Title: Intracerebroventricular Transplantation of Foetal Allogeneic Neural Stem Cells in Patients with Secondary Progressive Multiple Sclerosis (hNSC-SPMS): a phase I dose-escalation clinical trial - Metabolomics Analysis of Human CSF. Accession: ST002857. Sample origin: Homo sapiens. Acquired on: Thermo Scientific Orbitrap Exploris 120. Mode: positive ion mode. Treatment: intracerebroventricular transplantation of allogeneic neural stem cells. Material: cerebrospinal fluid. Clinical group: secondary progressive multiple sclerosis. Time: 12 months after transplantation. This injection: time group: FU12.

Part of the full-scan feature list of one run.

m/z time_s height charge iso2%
273.949 36 2.3e5 - -
296.966 36 2.2e5 - -
282.031 36 2.1e5 - -
216.951 36 1.9e5 - -
400.939 36 1.8e5 - -
82.022 36 1.7e5 - -
424.956 36 1.6e5 - -
84.960 36 1.5e5 - -
218.659 36 1.5e5 - -
90.045 36 1.4e5 - -
401.940 36 1.3e5 - -
242.995 36 1.3e5 - -
76.039 36 1.2e5 - -
122.537 36 1.0e5 - -
287.959 36 1.0e5 - -
299.964 36 9.6e4 - -
111.558 36 8.9e4 - -
202.971 36 8.7e4 - -
280.993 36 8.4e4 - -
234.961 36 8.3e4 - -
70.514 36 7.7e4 - -
476.322 36 7.2e4 - -
149.023 36 4.8e4 - -
170.041 36 7.2e5 1 25
124.041 36 6.3e5 - -
168.051 36 6.2e5 1 22
91.028 36 4.3e5 - -
280.063 36 3.8e5 - -
93.039 36 3.3e5 - -
97.053 36 3.3e5 - -
118.035 36 3.1e5 - -
423.955 36 3.1e5 - -
156.014 36 3.1e5 - -
286.958 36 2.9e5 - -
280.563 36 2.7e5 2 -
88.023 36 2.6e5 - -
119.014 36 2.4e5 - -
448.291 36 2.2e5 - -
84.035 36 2.2e5 - -
425.953 36 2.1e5 1 -
80.532 36 2.1e5 - -
250.961 36 2.0e5 - -
161.029 36 1.8e5 - -
245.995 36 1.6e5 - -
285.022 36 1.5e5 - -
270.031 36 1.4e5 - -
268.948 36 1.3e5 - -
140.056 36 1.2e5 - -
164.067 36 1.2e5 - -
286.019 36 1.1e5 - -
382.928 36 1.1e5 - -
239.016 36 1.1e5 - -
385.876 36 1.0e5 - -
231.035 36 1.0e5 - -
232.173 36 9.6e4 - -
270.946 36 9.6e4 - -
260.010 36 9.1e4 - -
354.082 36 8.9e4 - -
402.936 36 8.6e4 - -
221.618 36 8.6e4 - -
281.562 36 8.4e4 - -
184.960 36 8.1e4 - -
184.045 36 7.7e4 - -
90.047 36 7.0e4 - -
104.035 36 6.2e4 - -
206.044 36 5.6e4 - -
139.527 36 7.0e5 - -
103.552 36 7.0e5 - -
71.531 36 4.8e5 - -
82.039 36 3.6e5 - -
95.546 36 3.0e5 - -
140.028 36 2.9e5 - -
128.520 36 2.7e5 - -
243.054 36 2.6e5 2 -
309.975 36 2.1e5 - -
288.956 36 2.0e5 - -
206.649 36 2.0e5 - -
103.561 36 2.0e5 - -
286.026 36 1.9e5 - -
284.080 36 1.9e5 - -
142.052 36 1.7e5 - -
130.522 36 1.7e5 - -
87.534 36 1.5e5 - -
107.040 36 1.5e5 - -
92.541 36 1.5e5 - -
114.559 36 1.2e5 - -
72.529 36 1.1e5 - -
108.073 36 1.0e5 - -
285.079 36 1.0e5 - -
283.026 36 9.7e4 - -
104.053 36 9.7e4 - -
340.917 36 9.5e4 - -
249.926 36 9.4e4 - -
355.980 36 9.1e4 - -
119.515 36 8.1e4 - -
113.040 36 8.1e4 - -
69.032 36 7.2e4 - -
105.003 36 6.6e4 - -
232.923 36 6.5e4 - -
113.532 36 6.2e4 - -
244.947 37 5.4e5 1 -
118.086 37 5.4e5 - -
147.025 37 3.6e5 - -
87.081 37 2.3e5 - -
84.011 37 2.2e5 - -
165.051 37 1.9e5 - -
143.048 37 1.2e5 - -
318.571 37 1.1e5 - -
103.051 37 1.1e5 - -
201.974 37 8.2e4 - -
274.939 37 8.1e4 - -
399.259 37 6.9e4 - -
80.534 37 5.9e4 - -
119.086 37 3.9e5 - -
130.086 37 3.1e5 - -
121.065 37 2.9e5 - -
133.097 37 2.5e5 - -
242.623 37 2.3e5 - -
80.034 37 2.1e5 - -
78.037 37 2.1e5 - -
142.035 37 1.9e5 - -
182.962 37 1.7e5 - -
140.526 37 1.6e5 - -
161.970 37 1.2e5 - -
311.972 37 1.0e5 - -
174.025 37 9.1e4 - -
116.071 37 1.7e5 - -
337.970 37 1.4e5 - -
304.969 37 7.0e4 - -
140.068 37 5.7e5 - -
291.976 37 5.2e5 - -
404.923 37 4.4e5 - -
472.910 37 3.6e5 - -
293.974 37 1.7e5 - -
540.887 37 1.5e5 - -
215.088 37 1.2e5 - -
246.945 37 9.2e4 - -
203.223 37 7.9e4 - -
250.950 38 3.3e5 1 -
608.886 38 2.3e5 - -
426.917 38 1.9e5 - -
358.930 38 1.8e5 - -
334.915 38 1.6e5 - -
494.905 38 1.5e5 - -
541.899 38 1.4e5 - -
714.863 38 5.3e5 2 -
782.850 38 4.7e5 2 -
177.996 38 2.9e5 - -
727.864 38 2.4e5 1 -
298.187 38 1.9e5 - -
646.875 38 1.9e5 - -
470.890 38 1.6e5 - -
402.903 38 1.4e5 - -
908.329 38 1.4e5 - -
156.042 38 1.3e5 - -
538.877 38 1.3e5 - -
806.348 38 1.3e5 - -
674.852 38 1.2e5 - -
266.927 38 1.0e5 - -
562.893 38 9.4e4 - -
372.882 38 8.8e4 - -
942.323 38 8.3e4 - -
128.904 38 6.4e4 - -
918.825 38 3.8e5 1 -
749.358 38 2.9e5 1 -
817.345 38 2.7e5 - -
146.165 38 2.2e5 - -
259.064 38 2.0e5 - -
885.333 38 2.0e5 - -
688.857 38 1.9e5 - -
681.370 38 1.6e5 - -
756.845 38 1.6e5 - -
953.319 38 1.3e5 - -
440.869 38 1.3e5 - -
926.813 38 1.1e5 - -
742.839 38 1.0e5 - -
810.827 38 8.8e4 - -
288.922 39 7.2e5 - -
692.368 39 6.8e5 2 -
424.897 39 4.5e5 - -
850.838 39 4.3e5 2 -
411.094 39 4.1e5 - -
185.042 39 3.7e5 - -
560.872 39 3.2e5 - -
152.947 39 2.3e5 - -
836.331 39 2.0e5 - -
177.061 39 1.8e5 - -
195.062 39 1.7e5 - -
892.820 39 1.5e5 - -
734.350 39 1.4e5 2 -
606.865 39 1.2e5 - -
195.099 39 1.1e5 - -
508.857 39 8.2e4 - -
305.245 39 7.9e4 - -
102.128 39 6.6e4 - -
794.349 39 7.2e5 2 -
270.978 39 7.0e5 - -
726.362 39 6.8e5 2 -
191.077 39 6.4e5 - -
760.355 39 6.3e5 2 -
220.935 39 6.2e5 - -
733.848 39 5.9e5 1 -
896.330 39 5.3e5 2 -
914.813 39 5.0e5 - -
492.884 39 4.5e5 - -
767.842 39 4.5e5 - -
356.910 39 4.3e5 - -
293.209 39 4.3e5 - -
327.052 39 4.2e5 - -
628.859 39 4.1e5 - -
156.077 39 4.0e5 - -
699.854 39 4.0e5 - -
696.846 39 3.8e5 - -
381.298 39 3.8e5 - -
161.128 39 3.4e5 - -
903.816 39 3.2e5 - -
707.169 39 3.2e5 1 59
764.833 39 3.1e5 - -
964.317 39 3.0e5 2 -
589.885 39 2.5e5 - -
321.240 39 2.5e5 - -
599.002 39 2.3e5 - -
474.940 39 2.1e5 - -
684.927 39 2.0e5 - -
463.026 39 1.9e5 - -
178.059 39 1.8e5 - -
666.989 39 1.7e5 - -
900.808 39 1.6e5 - -
734.977 39 1.5e5 - -
304.894 39 1.5e5 - -
874.336 39 1.5e5 - -
277.214 39 1.3e5 - -
106.026 39 1.0e5 - -
666.362 39 9.8e4 - -
878.814 39 9.1e4 - -
181.047 39 8.4e4 - -
582.863 39 7.2e5 - -
650.850 39 7.2e5 - -
310.913 39 6.6e5 - -
718.838 39 6.3e5 - -
786.825 39 6.0e5 - -
174.938 39 5.9e5 - -
365.193 39 3.9e5 1 -
169.095 39 3.6e5 - -
608.869 39 3.3e5 - -
106.951 39 2.8e5 - -
395.039 39 2.5e5 - -
202.228 39 1.6e5 - -
205.155 39 5.1e5 - -
291.193 39 1.6e5 - -
319.224 39 1.6e5 - -
200.041 39 1.6e5 - -
337.075 39 1.5e5 - -
383.204 39 1.5e5 - -
234.894 40 6.8e5 - -
441.189 40 2.7e5 - -
183.110 40 2.4e5 - -
179.090 40 2.1e5 - -
649.125 40 1.3e5 - -
575.106 40 1.2e5 - -
770.634 40 5.4e5 - -
150.932 40 5.2e5 - -
772.631 40 5.2e5 - -
350.811 40 4.6e5 - -
774.625 40 3.0e5 - -
427.221 40 1.8e5 - -
193.131 40 1.4e5 - -
224.865 40 7.3e5 - -
454.748 40 6.7e5 - -
456.700 40 6.2e5 - -
280.826 40 3.7e5 - -
467.102 40 1.5e5 - -
541.121 40 1.1e5 - -
554.646 40 6.9e5 - -
98.919 40 6.6e5 - -
330.753 40 5.9e5 - -
562.634 40 4.3e5 - -
142.901 40 4.1e5 - -
214.836 40 3.1e5 - -
212.839 40 3.1e5 - -
374.945 40 1.7e5 - -
432.904 40 1.7e5 - -
424.872 41 7.4e5 - -
308.955 41 7.1e5 - -
270.798 41 7.1e5 - -
778.449 41 6.8e5 - -
506.626 41 6.8e5 - -
544.617 41 6.1e5 - -
422.875 41 6.1e5 - -
378.729 41 5.8e5 - -
564.585 41 5.8e5 - -
450.665 41 5.7e5 - -
250.996 41 5.6e5 - -
722.487 41 5.6e5 - -
504.629 41 5.5e5 - -
332.750 41 5.3e5 - -
726.481 41 5.2e5 - -
540.789 41 5.2e5 - -
662.532 41 5.2e5 - -
724.484 41 5.1e5 - -
542.786 41 5.0e5 - -
562.588 41 4.9e5 - -
386.715 41 4.8e5 - -
274.792 41 4.7e5 - -
504.872 41 4.7e5 - -
480.834 41 4.5e5 - -
600.745 41 4.3e5 - -
622.544 41 4.2e5 - -
508.623 41 4.2e5 - -
444.673 41 4.0e5 - -
484.828 41 3.9e5 - -
328.756 41 3.9e5 - -
602.576 41 3.9e5 - -
502.875 41 3.8e5 - -
538.792 41 3.5e5 - -
658.704 41 3.5e5 - -
316.986 41 3.4e5 - -
566.582 41 3.3e5 - -
368.910 41 3.3e5 - -
426.869 41 3.2e5 - -
328.999 41 3.2e5 - -
798.417 41 2.9e5 - -
602.742 41 2.9e5 - -
716.665 41 2.3e5 - -
170.970 41 1.8e5 - -
544.783 41 1.6e5 - -
554.798 41 6.7e5 - -
498.837 41 6.3e5 - -
728.674 41 6.1e5 - -
614.754 41 5.9e5 - -
786.633 41 5.7e5 - -
846.589 41 5.6e5 - -
788.630 41 5.1e5 - -
726.678 41 5.0e5 - -
608.763 41 4.7e5 - -
550.805 41 4.6e5 - -
842.594 41 4.4e5 - -
904.547 41 4.4e5 - -
666.721 41 4.2e5 - -
556.796 41 3.9e5 - -
848.586 41 3.6e5 - -
730.672 41 3.4e5 - -
510.817 41 2.6e5 - -
339.902 41 2.5e5 - -
221.988 41 2.2e5 - -
790.627 41 2.2e5 - -
337.905 41 2.1e5 - -
279.947 41 1.5e5 - -
211.019 41 7.0e5 - -
499.033 41 5.5e5 - -
616.948 41 4.0e5 - -
436.884 41 3.9e5 - -
434.887 41 3.8e5 - -
276.119 41 3.7e5 - -
614.951 41 3.1e5 - -
102.055 41 3.0e5 - -
268.977 41 2.8e5 - -
263.008 41 2.8e5 - -
263.027 41 2.5e5 - -
87.081 41 2.1e5 - -
604.936 41 1.7e5 - -
318.127 41 1.2e5 - -
332.095 42 6.1e5 - -
184.094 42 3.6e5 - -
501.030 42 3.5e5 - -
231.145 42 3.4e5 - -
255.098 42 3.3e5 - -
103.039 42 1.7e5 - -
85.028 42 1.6e5 - -
279.232 42 6.2e4 - -
238.967 42 6.2e5 - -
249.156 42 6.0e5 - -
310.113 42 4.4e5 - -
245.136 42 3.9e5 - -
354.077 42 3.4e5 - -
233.063 42 3.4e5 - -
246.108 42 3.3e5 - -
170.033 42 3.0e5 - -
133.074 42 2.8e5 - -
268.090 42 2.7e5 - -
335.095 42 2.0e5 - -
162.998 42 1.7e5 - -
412.036 42 1.4e5 - -
277.089 42 1.0e5 - -
187.058 42 4.4e5 - -
220.069 42 2.2e5 - -
235.079 42 2.0e5 - -
266.075 42 1.6e5 - -
292.103 42 1.6e5 - -
186.076 42 1.5e5 - -
579.171 42 1.5e5 1 -
505.153 42 9.9e4 - -
406.132 42 9.4e4 - -
171.113 42 6.7e5 - -
176.128 42 6.0e5 - -
314.085 42 5.8e5 - -
157.097 42 5.7e5 - -
274.092 42 5.3e5 - -
252.972 42 5.0e5 - -
349.062 42 4.9e5 - -
